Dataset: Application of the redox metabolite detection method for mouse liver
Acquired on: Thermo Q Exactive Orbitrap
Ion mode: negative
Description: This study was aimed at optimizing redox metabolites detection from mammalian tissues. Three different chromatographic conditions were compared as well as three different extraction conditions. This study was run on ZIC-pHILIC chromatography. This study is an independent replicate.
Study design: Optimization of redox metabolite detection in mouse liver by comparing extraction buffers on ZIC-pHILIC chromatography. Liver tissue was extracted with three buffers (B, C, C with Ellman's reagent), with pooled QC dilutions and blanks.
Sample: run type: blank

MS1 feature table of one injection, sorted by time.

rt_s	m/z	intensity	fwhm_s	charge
192	310.879	2.0e4	12	-
192	482.351	1.6e4	5	-
193	125.025	3.0e4	33	-
193	283.257	2.9e4	9	-
193	179.072	2.4e4	20	-
193	241.225	2.1e4	5	-
193	206.164	2.1e4	15	-
193	197.098	2.1e4	18	-
193	196.868	2.0e4	9	-
193	165.031	1.9e4	14	-
193	255.219	1.9e4	12	-
193	236.108	1.8e4	3	-
195	144.976	2.8e4	122	-
195	109.041	2.6e4	20	-
195	465.306	2.4e4	13	-
195	391.022	1.8e4	5	-
196	212.835	3.2e4	36	-
196	137.987	2.3e4	11	-
196	193.087	1.8e4	9	-
196	153.031	1.7e4	6	-
198	99.009	8.9e4	11	-
198	153.997	8.8e4	8	-
198	257.982	8.3e4	3	-
198	125.901	5.6e4	9	-
198	364.991	4.8e4	2	-
198	514.285	4.2e4	3	-
198	114.020	3.0e4	125	-
198	169.992	2.8e4	8	-
198	201.077	2.8e4	39	-
198	138.942	2.4e4	39	-
198	97.030	2.4e4	6	-
198	153.056	2.3e4	47	-
198	120.046	2.2e4	23	-
198	139.999	2.2e4	6	-
198	215.093	2.2e4	8	-
198	197.987	2.2e4	11	-
198	524.976	2.0e4	5	-
198	162.020	1.8e4	8	-
198	178.096	1.7e4	17	-
198	288.950	1.7e4	6	-
198	140.036	1.6e4	15	-
198	205.833	1.6e4	8	-
198	175.025	1.6e4	8	-
198	328.925	1.6e4	5	-
199	119.050	2.9e4	47	-
199	153.992	2.4e4	6	-
199	297.918	2.2e4	11	-
199	128.997	1.7e4	9	-
201	94.977	2.8e4	6	-
201	207.103	1.7e4	12	-
202	258.921	9.5e4	312	-
202	93.019	3.7e4	35	-
202	116.036	1.9e4	12	-
202	156.140	1.7e4	9	-
202	94.030	1.6e4	11	-
202	269.140	1.6e4	5	-
204	125.900	5.0e4	6	-
204	235.954	2.0e4	11	-
204	205.026	2.0e4	11	-
204	156.955	1.9e4	14	-
204	292.192	1.8e4	7	-
204	188.952	1.7e4	9	-
204	235.135	1.6e4	12	-
206	212.075	5.2e4	202	-
206	313.079	2.5e4	5	-
206	240.871	2.2e4	35	-
206	130.993	2.1e4	29	-
206	132.930	1.9e4	6	-
206	293.143	1.9e4	12	-
206	225.797	1.7e4	4	-
206	277.145	1.7e4	8	-
206	353.217	1.6e4	12	-
207	249.171	3.3e4	20	-
207	220.937	3.0e4	15	-
207	166.051	2.9e4	20	-
207	233.021	2.2e4	5	-
207	167.058	2.0e4	8	-
207	213.150	2.0e4	15	-
207	139.015	1.9e4	17	-
207	168.051	1.9e4	6	-
207	221.082	1.8e4	10	-
207	152.044	1.8e4	6	-
207	297.281	1.7e4	6	-
209	252.074	3.2e4	9	-
209	173.046	2.6e4	92	-
209	127.898	2.6e4	42	-
209	109.041	2.4e4	53	-
209	137.061	2.2e4	20	-
209	130.096	2.1e4	6	-
209	268.237	2.0e4	30	-
209	490.413	1.9e4	11	-
209	149.025	1.8e4	6	-
210	122.036	2.4e4	17	-
210	137.987	2.1e4	11	-
210	126.020	2.0e4	20	-
210	398.874	1.8e4	5	-
212	168.031	2.4e4	20	-
212	172.106	1.9e4	24	-
212	136.017	1.8e4	6	-
212	262.908	1.6e4	6	-
212	181.026	1.6e4	8	-
213	394.967	8.2e4	3	-
213	155.947	1.9e4	12	-
213	153.993	1.7e4	23	-
213	198.005	1.7e4	8	-
213	197.987	1.6e4	14	-
215	116.960	7.8e4	187	-
215	139.077	3.6e4	77	-
215	214.190	3.1e4	8	-
215	248.081	2.8e4	4	-
215	211.146	2.7e4	15	-
215	123.009	2.3e4	41	-
215	165.092	2.1e4	23	-
215	275.169	1.9e4	8	-
215	168.050	1.8e4	30	-
215	183.067	1.7e4	9	-
215	315.058	1.6e4	6	-
216	199.098	4.9e4	683	-
216	125.900	4.8e4	23	-
216	94.977	3.1e4	12	-
216	221.801	2.9e4	6	-
216	204.971	2.1e4	15	-
216	167.058	2.0e4	6	-
216	179.035	2.0e4	33	-
216	156.140	2.0e4	15	-
216	238.890	1.8e4	8	-
218	394.966	8.7e4	6	-
218	94.978	3.8e4	6	-
218	161.046	2.3e4	6	-
218	96.970	2.3e4	50	-
218	153.031	1.9e4	8	-
218	86.025	1.9e4	9	-
218	121.066	1.7e4	8	-
218	126.093	1.6e4	6	-
218	231.176	1.6e4	5	-
219	99.009	8.9e4	6	-
219	88.041	2.9e4	115	-
219	197.083	2.6e4	18	-
219	130.096	2.5e4	11	-
219	72.970	2.3e4	8	-
219	140.072	2.0e4	9	-
219	194.869	1.8e4	12	-
219	168.031	1.7e4	8	-
219	262.908	1.7e4	6	-
219	624.972	1.6e4	14	-
219	496.274	1.6e4	6	-
221	310.903	1.6e4	26	-
222	327.181	5.2e4	9	-
222	298.157	3.6e4	19	-
222	248.080	3.5e4	6	-
222	267.144	3.4e4	9	-
222	221.119	3.1e4	12	-
222	141.056	3.0e4	44	-
222	103.004	2.3e4	14	-
222	167.038	2.3e4	8	-
222	149.025	2.1e4	6	-
222	421.227	2.0e4	6	-
222	313.079	1.9e4	8	-
222	237.872	1.8e4	11	-
222	102.064	1.7e4	8	-
222	238.871	1.6e4	29	-
224	99.009	9.1e4	8	-
224	133.015	2.8e4	51	-
224	207.103	2.6e4	26	-
224	113.097	2.5e4	95	-
224	221.155	2.2e4	16	-
224	108.046	1.9e4	26	-
224	83.014	1.8e4	11	-
224	137.061	1.7e4	6	-
224	109.030	1.7e4	17	-
224	251.202	1.7e4	6	-
224	259.955	1.6e4	21	-
224	188.093	1.6e4	14	-
224	295.264	1.6e4	3	-
225	94.977	5.4e4	6	-
225	211.146	2.1e4	9	-
225	166.045	1.8e4	9	-
225	360.889	1.6e4	8	-
227	514.286	5.3e4	4	-
227	167.072	2.3e4	48	-
227	210.979	2.2e4	21	-
227	496.275	1.7e4	5	-
227	211.171	1.6e4	11	-
228	255.245	4.9e4	4	-
228	394.968	7.2e4	6	-
228	138.056	2.9e4	23	-
228	268.237	2.3e4	20	-
228	169.992	2.1e4	12	-
228	181.026	2.0e4	15	-
228	137.987	2.0e4	14	-
228	197.988	1.9e4	11	-
228	234.873	1.8e4	11	-
228	240.872	1.8e4	9	-
228	293.144	1.8e4	8	-
228	121.066	1.7e4	8	-
230	223.799	3.1e4	11	-
230	92.026	2.4e4	66	-
230	162.020	1.9e4	14	-
230	204.971	1.8e4	11	-
230	277.145	1.7e4	18	-
233	137.967	5.4e4	155	-
233	223.077	3.7e4	3	-
233	213.150	2.4e4	30	-
233	128.997	1.8e4	8	-
233	314.888	1.6e4	3	-
233	699.483	1.6e4	8	-
234	524.976	1.7e4	5	-
234	220.937	2.8e4	15	-
234	149.010	2.8e4	72	-
234	194.869	2.1e4	9	-
234	121.066	1.7e4	6	-
234	292.892	1.6e4	12	-
236	336.899	4.7e4	146	-
236	94.977	3.7e4	15	-
236	197.119	2.6e4	35	-
236	213.016	2.0e4	6	-
236	167.058	2.0e4	15	-
236	186.158	1.9e4	6	-
236	165.056	1.9e4	20	-
236	228.075	1.6e4	6	-
236	339.327	1.6e4	11	-
237	99.009	9.3e4	6	-
237	120.046	2.6e4	47	-
237	178.096	2.2e4	21	-
237	109.030	2.0e4	8	-
237	166.051	1.9e4	6	-
237	215.093	1.7e4	12	-
239	144.992	2.6e4	72	-
239	138.942	2.5e4	41	-
239	187.134	2.2e4	9	-
239	170.083	2.1e4	11	-
239	197.958	2.1e4	6	-
239	175.025	1.7e4	9	-
240	125.900	4.3e4	8	-
240	93.019	3.1e4	32	-
240	466.989	2.8e4	3	-
240	257.925	2.8e4	14	-
240	133.014	2.3e4	11	-
240	130.096	2.3e4	17	-
240	213.067	2.2e4	6	-
242	126.092	3.0e4	12	-
242	221.118	2.4e4	5	-
242	162.093	2.2e4	9	-
242	100.041	2.2e4	50	-
242	122.036	2.1e4	11	-
242	280.207	1.8e4	17	-
242	214.190	1.7e4	9	-
242	275.935	1.6e4	17	-
242	103.004	1.6e4	8	-
243	155.002	4.8e4	33	-
243	235.954	3.0e4	6	-
243	220.936	2.8e4	5	-
243	153.992	2.2e4	21	-
243	221.082	1.8e4	6	-
245	121.066	2.3e4	9	-
245	193.108	2.1e4	6	-
246	156.955	2.4e4	14	-
246	108.046	2.1e4	8	-
246	164.036	2.0e4	12	-
246	310.178	1.6e4	5	-
248	125.900	3.6e4	14	-
248	192.103	2.7e4	30	-
248	165.031	2.3e4	14	-
248	167.058	2.1e4	11	-
248	297.918	2.0e4	6	-
248	238.870	1.7e4	11	-
249	169.992	2.6e4	30	-
249	249.015	2.3e4	17	-
249	294.905	2.2e4	8	-
249	206.047	2.1e4	21	-
249	188.093	2.0e4	6	-
249	179.072	1.9e4	18	-
249	186.158	1.6e4	8	-
251	139.016	2.2e4	9	-
251	207.103	2.0e4	14	-
251	197.098	1.8e4	41	-
251	262.908	1.8e4	8	-
251	86.025	1.6e4	8	-
252	514.286	5.7e4	3	-
252	155.002	4.7e4	78	-
252	524.977	2.0e4	3	-
252	97.030	2.0e4	23	-
252	132.930	1.9e4	11	-
252	152.044	1.7e4	15	-
252	221.021	1.7e4	11	-
252	306.986	1.7e4	14	-
254	128.997	2.5e4	21	-
254	167.072	2.0e4	23	-
254	139.041	1.8e4	9	-
254	103.004	1.7e4	6	-
254	321.175	1.6e4	6	-
255	167.108	3.4e4	30	-
255	156.140	2.4e4	21	-
255	126.020	1.9e4	6	-
255	196.026	1.6e4	8	-
257	257.982	5.7e4	19	-
257	358.883	3.2e4	8	-
257	156.955	2.2e4	38	-
257	72.970	1.9e4	6	-
257	213.150	1.8e4	17	-
257	116.036	1.7e4	6	-
258	219.188	4.0e4	8	-
258	125.901	3.7e4	11	-
258	431.033	2.6e4	3	-
258	204.971	2.0e4	11	-
258	193.087	1.9e4	12	-
258	240.060	1.8e4	8	-
258	241.057	1.7e4	24	-
260	222.916	4.4e4	6	-
260	238.128	2.6e4	7	-
260	138.057	2.5e4	14	-
260	127.898	2.4e4	21	-
260	259.922	2.2e4	12	-
260	205.026	2.2e4	29	-
260	372.067	2.0e4	6	-
260	381.375	1.8e4	6	-
260	490.411	1.8e4	12	-
260	290.988	1.6e4	5	-
261	221.183	4.0e4	8	-
261	197.119	2.5e4	20	-
261	210.979	2.4e4	12	-
261	179.035	1.9e4	6	-
261	275.935	1.9e4	4	-
263	113.097	2.9e4	69	-
263	188.093	2.2e4	11	-
263	398.873	1.9e4	5	-
263	124.041	1.8e4	8	-
263	90.028	1.7e4	21	-
263	233.924	1.6e4	9	-
264	125.900	3.9e4	6	-
264	212.835	2.8e4	91	-
264	223.798	2.5e4	5	-
264	168.030	2.2e4	20	-
264	292.192	2.1e4	17	-
264	165.056	1.9e4	26	-
264	292.892	1.9e4	14	-
264	221.801	1.8e4	13	-
264	236.079	1.6e4	5	-
264	275.169	1.6e4	18	-
266	223.028	7.2e4	231	-
266	83.014	2.4e4	59	-
266	170.083	1.9e4	12	-
266	293.143	1.7e4	27	-
266	156.067	1.6e4	6	-
266	429.034	1.6e4	8	-
267	327.180	5.0e4	6	-
267	421.227	3.3e4	5	-
267	499.149	3.2e4	5	-
267	242.176	2.9e4	14	-
267	123.009	2.3e4	36	-
267	335.902	2.2e4	3	-
267	186.158	1.7e4	14	-
267	102.064	1.6e4	9	-
269	248.080	4.8e4	3	-
269	298.156	4.0e4	11	-
269	485.134	2.0e4	5	-
269	397.227	1.8e4	11	-
269	128.997	2.5e4	23	-
269	295.264	2.0e4	5	-
269	72.970	1.9e4	9	-
269	153.056	1.9e4	14	-
269	205.832	1.8e4	8	-
269	234.932	1.7e4	6	-
270	100.040	2.7e4	9	-
270	197.118	2.6e4	15	-
270	96.970	1.6e4	8	-
270	439.114	1.6e4	12	-
272	197.082	2.4e4	15	-
272	194.869	2.2e4	21	-
272	139.015	2.1e4	8	-
272	275.935	1.7e4	9	-
273	294.904	2.6e4	3	-
273	167.058	2.4e4	56	-
273	173.046	2.2e4	23	-
273	240.871	1.9e4	5	-
273	124.040	1.8e4	8	-
273	109.041	1.8e4	9	-
273	196.867	1.7e4	21	-
275	283.256	2.6e4	26	-
275	155.947	2.5e4	12	-
275	233.020	2.0e4	16	-
275	297.280	1.6e4	20	-
275	366.940	1.6e4	17	-
276	99.009	7.2e4	5	-
276	132.929	1.9e4	12	-
276	90.028	1.9e4	8	-
276	267.160	1.7e4	5	-
278	167.071	2.2e4	17	-
278	197.097	2.0e4	27	-
278	395.390	1.8e4	6	-
278	139.015	1.6e4	12	-
278	78.967	1.6e4	20	-
279	163.113	5.7e4	302	-
279	96.985	4.4e4	237	-
279	168.050	2.4e4	6	-
279	121.066	2.3e4	6	-
279	97.030	2.2e4	12	-
279	156.139	2.0e4	23	-
279	249.015	1.8e4	5	-
279	179.071	1.8e4	8	-
